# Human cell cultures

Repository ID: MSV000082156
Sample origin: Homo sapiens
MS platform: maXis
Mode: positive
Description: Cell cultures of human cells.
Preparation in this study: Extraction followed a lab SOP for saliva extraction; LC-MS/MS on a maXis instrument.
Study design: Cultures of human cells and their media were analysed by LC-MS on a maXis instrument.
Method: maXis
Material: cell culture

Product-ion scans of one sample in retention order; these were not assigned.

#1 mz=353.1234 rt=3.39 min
strong (>30%): 160.0435 174.0598 217.0624 309.1267 353.1269
medium (5-30%): 177.1025 261.0136 264.1200 273.0901 310.1353

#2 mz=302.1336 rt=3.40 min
strong (>30%): 257.0739 302.1298
medium (5-30%): 193.0993 258.0759
weak (<5%): 134.0774 201.0437 217.9579 239.0631 252.0451 267.1604

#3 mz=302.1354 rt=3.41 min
strong (>30%): 257.0722 302.1311
medium (5-30%): 133.0621 193.1016 229.1220 257.1665 258.0764
weak (<5%): 183.0383 194.1043 247.0938

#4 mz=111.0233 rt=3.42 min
strong (>30%): 98.0158
medium (5-30%): 97.1016

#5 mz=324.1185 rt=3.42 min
strong (>30%): 155.0715 187.9546 217.1166 272.1521 289.1602
medium (5-30%): 118.0718 200.8871 236.7413

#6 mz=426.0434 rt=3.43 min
strong (>30%): 366.0277 426.0391
medium (5-30%): 156.0888 194.9591 218.0075 273.7868 310.9147 311.0221 359.9751 385.2713

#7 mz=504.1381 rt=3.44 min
strong (>30%): 288.0295
medium (5-30%): 162.9853 289.0424 291.0345 297.1462 306.0367 339.0779 377.0903 461.1055 499.6842

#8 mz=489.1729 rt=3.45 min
strong (>30%): 447.6994 489.1683
medium (5-30%): 203.0329 251.0782 251.1055 256.2081 292.1389 361.1228 362.1083 486.3550

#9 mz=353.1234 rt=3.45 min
strong (>30%): 160.0437 174.0591 261.0233 309.1253
medium (5-30%): 136.0782 177.1138 251.9124 263.1277 311.1156 312.0408

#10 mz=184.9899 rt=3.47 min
strong (>30%): 99.9724 132.9683 161.9702 179.9810 181.1231
medium (5-30%): 98.9637 103.9386 114.9577 115.9679 117.9870

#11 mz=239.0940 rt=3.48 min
strong (>30%): 111.1138 133.9699 152.9489 184.8850 219.0118 221.1151
medium (5-30%): 198.0032

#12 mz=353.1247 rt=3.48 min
strong (>30%): 160.0400 309.1266
medium (5-30%): 136.0716 161.0325 174.0625 189.0683 255.0825 256.9145 261.0246 273.0885

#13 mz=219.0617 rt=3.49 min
strong (>30%): 148.9899 160.0493 176.9756 183.0856 183.9248 194.9685 201.0438 202.0514 203.1060 213.9739

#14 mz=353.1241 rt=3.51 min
strong (>30%): 160.0532 174.0633 177.0903 245.0920 261.0225 309.1227 310.1333
medium (5-30%): 129.0593 257.0897 292.0526

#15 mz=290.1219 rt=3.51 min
strong (>30%): 197.0560 290.1189
medium (5-30%): 190.9840 226.8809 255.0782
weak (<5%): 97.0679 118.0864 225.0710 245.9682 272.0898

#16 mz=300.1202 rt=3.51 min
strong (>30%): 110.1105 178.0120 183.0344 190.0698 191.0841 212.9961 248.1984 253.2507 255.0585 275.0607

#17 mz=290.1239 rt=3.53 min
strong (>30%): 111.0539 159.0668 184.1295 197.0757 244.0771 256.1291 288.2209

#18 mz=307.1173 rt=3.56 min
strong (>30%): 128.0578 172.0423 189.0696 307.1129
medium (5-30%): 99.0393 129.0584 187.0926 202.1227 272.0812 305.1396

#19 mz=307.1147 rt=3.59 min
strong (>30%): 128.0524 189.0716 307.1137
medium (5-30%): 96.0941 172.0400 188.0896 223.1129 283.8827 289.1057 305.1330

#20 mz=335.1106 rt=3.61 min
strong (>30%): 135.0821 159.0660 160.0455 217.0650 217.0854 220.0412 289.1010
medium (5-30%): 176.0760 203.0850 317.1644

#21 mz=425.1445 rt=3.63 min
strong (>30%): 160.0446
medium (5-30%): 114.0374 161.0427 176.0715 203.0871 217.0657 220.0431 266.1037 335.1061
weak (<5%): 116.0737

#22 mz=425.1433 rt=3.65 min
strong (>30%): 160.0432 217.0651 425.1385
medium (5-30%): 116.0687 161.0428 162.0461 176.0736 220.0397 266.1008 335.1161

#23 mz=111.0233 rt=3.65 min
strong (>30%): 108.5193
medium (5-30%): 98.5121 99.0152 99.5136 99.7681 109.5112

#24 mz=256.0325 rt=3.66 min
strong (>30%): 95.0893 113.9615 180.1196 184.9114 213.9439 226.8766 228.8958 233.9009 239.1294 244.0885

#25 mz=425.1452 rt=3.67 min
strong (>30%): 160.0431
medium (5-30%): 161.0490 176.0724 217.0607 218.0709 220.0404 248.0892 266.0977 335.1029 336.1106

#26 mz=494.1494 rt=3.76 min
strong (>30%): 160.0464
medium (5-30%): 105.0365 176.0717 202.1133 215.0945 247.1438 355.0857 426.0187 441.4708 445.4069

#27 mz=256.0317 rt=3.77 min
strong (>30%): 131.9776 180.0637 181.0645 182.0107 183.0157 224.0296 232.9428 233.0183 233.9086 245.0342

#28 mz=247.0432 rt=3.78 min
strong (>30%): 139.1153 188.0355 197.0017 201.0075 215.0202 217.0149 228.2290 232.9946 233.0308 240.9793

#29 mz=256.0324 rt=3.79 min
strong (>30%): 128.9478 146.9619 155.0837 160.0466 174.0255 181.0739 187.0317 244.0911 245.0164 245.0867

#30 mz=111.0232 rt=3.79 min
strong (>30%): 97.0276 98.0057 106.0021
medium (5-30%): 100.0275

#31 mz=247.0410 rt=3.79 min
strong (>30%): 109.1037 168.0214 184.0425 206.0105 215.0254 224.0286 225.0332 233.0366 234.0288 236.1570

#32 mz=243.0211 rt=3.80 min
strong (>30%): 113.9700 124.0855 131.9721 167.0683 181.0831 184.0417 192.0080 197.0094 215.0948 226.0800

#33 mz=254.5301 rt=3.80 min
strong (>30%): 132.9703 146.9635 148.9621 179.1025 181.0681 213.9295 243.0246 243.0771 244.1105 245.0947

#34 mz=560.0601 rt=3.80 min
strong (>30%): 261.0211 355.0616
medium (5-30%): 257.0940 273.0937 274.1029 356.0667 392.0511 399.0514 460.2326 522.2671

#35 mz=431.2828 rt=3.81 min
strong (>30%): 220.1685 325.2132 369.2372
medium (5-30%): 107.0716 177.1678 307.2076 326.2161 370.2447 411.0323 429.0204

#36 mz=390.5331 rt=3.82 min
strong (>30%): 246.1075 271.0811 273.0905 274.1006 319.0340
medium (5-30%): 215.0881 218.0676 227.0759 245.0997 356.0528

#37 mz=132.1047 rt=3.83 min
strong (>30%): 86.0995 115.9612 119.9548 132.1023
medium (5-30%): 100.0122

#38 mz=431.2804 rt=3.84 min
strong (>30%): 107.0760 325.2125
medium (5-30%): 91.0564 169.1592 205.0675 220.1713 242.0839 244.0903 326.2250 408.9863

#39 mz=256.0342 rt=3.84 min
strong (>30%): 115.9611 128.9529 131.9754 183.0085 183.0473 228.0836 239.2075 244.0930 245.0118 249.9488

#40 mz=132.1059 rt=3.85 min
strong (>30%): 86.0966 99.5151 108.5170 113.9629 118.5218

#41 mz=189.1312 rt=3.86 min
strong (>30%): 189.1284
medium (5-30%): 107.0507 171.1160
weak (<5%): 120.9672 129.0704 143.0906 156.0974 171.1417 171.9814 172.1206

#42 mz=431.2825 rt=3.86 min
strong (>30%): 89.0582 113.0572 140.0683 242.0765 325.2119 326.2073 410.9606
medium (5-30%): 107.0749 220.1755 223.1075

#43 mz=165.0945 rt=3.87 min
strong (>30%): 105.0712 165.0909
medium (5-30%): 117.0717 118.9697 121.1014 122.1078 162.1047

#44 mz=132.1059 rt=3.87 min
strong (>30%): 132.1027
medium (5-30%): 86.0972 110.0181 113.9656 114.9586 117.9612

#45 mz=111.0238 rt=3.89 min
strong (>30%): 87.0061 88.0033 106.0154
medium (5-30%): 99.8585 100.0145

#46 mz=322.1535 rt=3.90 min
strong (>30%): 167.0375 186.1295 212.9493 237.0543 300.9697 303.0641
medium (5-30%): 187.1366 235.9778 264.8232 320.2090

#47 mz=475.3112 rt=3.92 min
strong (>30%): 107.0723 369.2426
medium (5-30%): 88.0387 181.0529 209.0627 237.8565 316.0279 340.9269 393.0359 475.3071

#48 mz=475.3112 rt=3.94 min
strong (>30%): 88.0413 100.0789 107.0723 369.2390 370.2385
medium (5-30%): 218.9819 297.1061 354.0982 414.2834 470.8327

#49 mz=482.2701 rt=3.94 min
strong (>30%): 249.1320
medium (5-30%): 99.9991 173.0835 207.0297 217.0539 217.1089 218.1071 404.2076 433.2042 482.2698

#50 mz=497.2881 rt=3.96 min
strong (>30%): 497.2879
medium (5-30%): 139.1112 241.9007 262.9932 316.9327 351.8907 461.3355 471.9775 489.9749 490.7760

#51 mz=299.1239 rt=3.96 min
strong (>30%): 201.0494 219.0585 299.1204
medium (5-30%): 117.9626 164.1181 203.0651 215.8886 220.0567 256.8289 258.8894

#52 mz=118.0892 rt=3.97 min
strong (>30%): 116.5272 118.0887
weak (<5%): 98.5075

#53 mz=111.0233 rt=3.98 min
strong (>30%): 79.0007 87.0026 97.0136 98.9639 100.0136 109.0191
medium (5-30%): 99.0111 100.9422 102.1002

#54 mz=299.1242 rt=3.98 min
strong (>30%): 219.0569 299.1230
medium (5-30%): 147.1113 148.9551 182.9973 199.0262 200.9897 201.0501 247.8779 263.2686

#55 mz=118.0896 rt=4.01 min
strong (>30%): 79.6172

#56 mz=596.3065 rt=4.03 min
strong (>30%): 173.0810 433.2110 561.2552 596.2983
medium (5-30%): 129.1020 218.1196 258.0613 390.1956 544.1494 579.3376

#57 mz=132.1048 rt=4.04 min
strong (>30%): 132.1021
medium (5-30%): 85.0625 86.0999 113.9656 114.0527

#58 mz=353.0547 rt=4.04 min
strong (>30%): 160.0414 169.0943 216.1152 231.0363 243.0805 271.0844 272.0785 278.9154 330.8153 333.1701

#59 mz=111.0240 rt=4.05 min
strong (>30%): 79.0153 87.9649 89.0049 98.9650 100.0114 109.0223

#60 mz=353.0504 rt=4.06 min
strong (>30%): 353.0500
medium (5-30%): 99.0627 123.0520 128.0603 160.0477 250.8748 271.0739 273.0968 308.8240 330.8076

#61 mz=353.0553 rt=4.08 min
strong (>30%): 353.0523
medium (5-30%): 153.0047 212.0518 251.9074 261.0292 273.0924 291.8126 334.1610 337.0866 337.2091

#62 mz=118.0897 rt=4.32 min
strong (>30%): 118.0673 118.0856
medium (5-30%): 117.9584

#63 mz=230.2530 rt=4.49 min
strong (>30%): 230.2495
medium (5-30%): 148.9826 210.9443 212.2393

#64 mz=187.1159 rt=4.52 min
strong (>30%): 105.0339 187.1119
medium (5-30%): 118.9495 136.9782 169.0946 181.1207
weak (<5%): 159.8476 181.1894

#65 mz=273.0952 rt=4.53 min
strong (>30%): 207.8841 219.0659 226.0938 227.0856 233.0772 239.0305 255.0850 256.2592 263.0455
medium (5-30%): 265.9496

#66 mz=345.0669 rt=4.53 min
strong (>30%): 141.9659 155.0118 199.0085 217.0154 227.2063 262.0247 276.0467 299.8004 322.0595 328.8741

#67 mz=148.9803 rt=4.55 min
strong (>30%): 130.9659 148.9790
medium (5-30%): 88.9535 125.9562

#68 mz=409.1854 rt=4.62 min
strong (>30%): 157.0812 160.0434 193.0240 202.0305 217.0650 274.1079 317.1038 335.1054 336.0959
medium (5-30%): 173.1575

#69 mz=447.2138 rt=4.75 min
strong (>30%): 414.3002 432.3050
medium (5-30%): 133.0626 134.0695 158.0777 177.1232 257.1899 321.2506 339.2629 398.0485

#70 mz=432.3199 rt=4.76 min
strong (>30%): 238.1432 414.3056 415.3035
medium (5-30%): 163.1468 203.0410 239.1789 253.1937 339.9180 381.4433 392.0425

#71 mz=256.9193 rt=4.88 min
strong (>30%): 122.9796 233.8978 235.9000 235.9506 253.9142
medium (5-30%): 115.9675 193.1226 203.8912 228.8972 253.8799

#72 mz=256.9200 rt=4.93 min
strong (>30%): 233.9037 251.9122
medium (5-30%): 115.9669 216.8967 218.9485 223.1756 225.8990 235.8753 252.8944 253.9024

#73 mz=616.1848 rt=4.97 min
strong (>30%): 616.1760
medium (5-30%): 498.1515 499.1521 557.1627 558.1654
weak (<5%): 398.7155 497.1418 543.1541 559.1755 614.2049

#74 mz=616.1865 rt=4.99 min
strong (>30%): 498.1438 557.1617
medium (5-30%): 483.1240 497.1364 499.1527 555.1680 556.1723 558.1643 559.1764 614.1785

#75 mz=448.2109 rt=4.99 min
strong (>30%): 147.0830 403.1486
medium (5-30%): 148.0860 219.0516 283.0468 297.1555 359.1621 404.1513 405.1562 410.9749

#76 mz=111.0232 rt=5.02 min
strong (>30%): 99.5140 108.5194
medium (5-30%): 109.5157

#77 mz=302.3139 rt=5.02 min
strong (>30%): 302.3100
medium (5-30%): 106.0869 239.1705 257.2191 261.8940 280.8990 284.0745 287.7054
weak (<5%): 285.2033 299.8958

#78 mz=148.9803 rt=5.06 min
strong (>30%): 116.9726 148.9769
medium (5-30%): 117.9575 130.9688

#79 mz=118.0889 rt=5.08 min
strong (>30%): 118.0850
medium (5-30%): 100.9921 114.9585

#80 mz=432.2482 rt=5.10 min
strong (>30%): 119.0882 135.0811 415.2130
medium (5-30%): 132.0091 133.0678 151.0739 279.1302 281.1375 375.8453 416.2122

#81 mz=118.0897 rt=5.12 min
strong (>30%): 111.0221 118.0866

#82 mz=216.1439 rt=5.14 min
strong (>30%): 123.0812 135.9245 151.9401 159.0880 169.9501 186.1286 187.1109 188.1104 198.1312

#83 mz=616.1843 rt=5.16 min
strong (>30%): 614.1641 616.1758
medium (5-30%): 484.1610 485.1278 497.1461 497.8466 557.1538 558.1733 572.1385 573.1489

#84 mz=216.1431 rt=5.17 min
strong (>30%): 117.0711 133.9362 141.0682 155.1466 159.0824 174.9618 181.1178 186.1215 187.1137 194.9584

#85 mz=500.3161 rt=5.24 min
strong (>30%): 464.2818
medium (5-30%): 97.0713 177.1119 184.1244 199.1457 211.1454 297.2560 405.9653 460.7240 462.7532

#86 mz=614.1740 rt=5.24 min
strong (>30%): 101.0972 278.0746 490.2566 497.1208 528.1610 566.8057 570.1606 573.1417 600.4217 614.1754

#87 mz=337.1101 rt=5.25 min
strong (>30%): 233.8986 236.0695 319.1709 321.9230 331.8857
medium (5-30%): 258.8920 335.2619

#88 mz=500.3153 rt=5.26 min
strong (>30%): 177.1372 201.1669 339.2681 464.2892 465.2719
medium (5-30%): 85.0677 116.9698 147.1190 149.0986 438.2287

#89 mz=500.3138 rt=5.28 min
strong (>30%): 464.2859 465.2873
medium (5-30%): 208.0664 211.1526 229.2014 331.7401 421.8867 466.2725 482.2918 483.3082

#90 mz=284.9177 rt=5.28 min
strong (>30%): 147.0468 195.1222 204.8685 215.8876 234.8909 259.8990 261.8983 267.9129 268.8711 279.9114

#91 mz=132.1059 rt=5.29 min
strong (>30%): 86.0963 100.0139 132.1035
medium (5-30%): 101.0141 102.0354 109.0184 111.0220 112.0169 115.9664 121.0238

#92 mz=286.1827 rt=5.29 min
strong (>30%): 105.0342 192.1082 279.9016 286.1840
medium (5-30%): 95.0902 125.1005 174.8699 215.1871 233.8936 264.9759

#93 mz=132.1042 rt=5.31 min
strong (>30%): 86.0978 113.9667
weak (<5%): 112.0174

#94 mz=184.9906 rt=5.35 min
strong (>30%): 114.9628 117.9769 132.9686 140.9995 143.9610 161.9700 179.9824
medium (5-30%): 118.9664 178.9970 181.9724

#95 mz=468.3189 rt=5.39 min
strong (>30%): 104.1104 184.0744
medium (5-30%): 216.0143 229.1618 275.9497 285.2387 361.3407 428.6637 432.9755 450.2843

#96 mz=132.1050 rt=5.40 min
strong (>30%): 86.0991 99.5126 111.5207
medium (5-30%): 100.0171 101.2541 101.2921

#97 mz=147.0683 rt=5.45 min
strong (>30%): 101.0603 129.0552
medium (5-30%): 111.0491 129.0310 130.0213 130.0613 147.0679

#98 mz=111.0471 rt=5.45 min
strong (>30%): 87.0082 89.0072 98.9633 99.0118 100.0127

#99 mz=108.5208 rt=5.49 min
strong (>30%): 99.5144
medium (5-30%): 98.1788 100.5132

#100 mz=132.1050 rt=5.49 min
strong (>30%): 86.0971
medium (5-30%): 100.0122 110.0156 111.0241 113.9662 119.9394

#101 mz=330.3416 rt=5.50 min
strong (>30%): 141.0905 233.8866 246.8770 260.8297 307.8794 308.8696 312.3201 328.2665

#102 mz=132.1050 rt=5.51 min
strong (>30%): 86.1005 111.0235 132.1043
medium (5-30%): 110.0200 112.0244 117.9579
weak (<5%): 90.0127 100.9999 110.8503

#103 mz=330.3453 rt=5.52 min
strong (>30%): 164.1115 188.0989 232.9418 276.8319 295.2753 297.2299 313.3184
medium (5-30%): 315.7408

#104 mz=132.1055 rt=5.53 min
strong (>30%): 86.0966 132.1018
medium (5-30%): 107.0167 111.0191 115.9713

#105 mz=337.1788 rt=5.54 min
strong (>30%): 177.1312 201.0445 231.9669 294.1232 295.1228 295.8452 313.8897 317.2075

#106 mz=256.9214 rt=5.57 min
strong (>30%): 210.8952 233.9007 251.9103
medium (5-30%): 115.9687 155.8636 193.9201 233.8664 245.8731 251.9535 252.9299

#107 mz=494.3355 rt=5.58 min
strong (>30%): 184.0742
medium (5-30%): 95.0869 104.1096 185.0807 199.0295 319.9389 328.8242 358.7788 476.3117 490.5687

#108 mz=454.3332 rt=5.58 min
strong (>30%): 160.0422 184.0695 416.1075 454.3335
medium (5-30%): 145.0980 162.0381 295.0720 297.0755 335.1117 452.3163

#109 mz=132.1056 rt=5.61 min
strong (>30%): 86.0997 107.0123 132.1028
medium (5-30%): 109.0252 111.0221 113.9680

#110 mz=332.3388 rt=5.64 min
strong (>30%): 119.0872 236.8612 312.8270
medium (5-30%): 151.0870 248.8958 310.8448 310.8912

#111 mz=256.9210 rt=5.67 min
strong (>30%): 215.8835 233.8992 251.9090
medium (5-30%): 126.1077 162.1008 197.9111 210.8872 217.9848 237.1518 243.9043

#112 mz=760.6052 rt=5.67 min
strong (>30%): 184.0731
medium (5-30%): 178.1351 185.0752 208.1162 622.0457
weak (<5%): 120.0862 196.0659 488.2361 542.3172 580.5019

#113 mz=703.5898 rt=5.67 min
strong (>30%): 184.0746
medium (5-30%): 111.0852 364.7259 379.7130 439.1398 457.2477 551.2269 551.6835 593.5878 639.6439

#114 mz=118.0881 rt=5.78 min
strong (>30%): 114.9552 118.0876

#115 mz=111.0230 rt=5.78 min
strong (>30%): 99.5132 108.5152
medium (5-30%): 90.5060 97.0090 98.5121 100.0152 108.7762 109.0216

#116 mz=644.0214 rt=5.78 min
strong (>30%): 253.1266 605.6525 644.0125
medium (5-30%): 115.9668 327.9594 365.9323 388.1576 417.8092 435.8496 483.2547

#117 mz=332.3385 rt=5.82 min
strong (>30%): 78.0085 91.0570 216.0498 219.9989 229.9059 240.2699 258.8666 293.2445
medium (5-30%): 177.0882 212.2352

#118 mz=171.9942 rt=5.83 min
strong (>30%): 130.9679 148.9797
medium (5-30%): 89.9373 116.9665
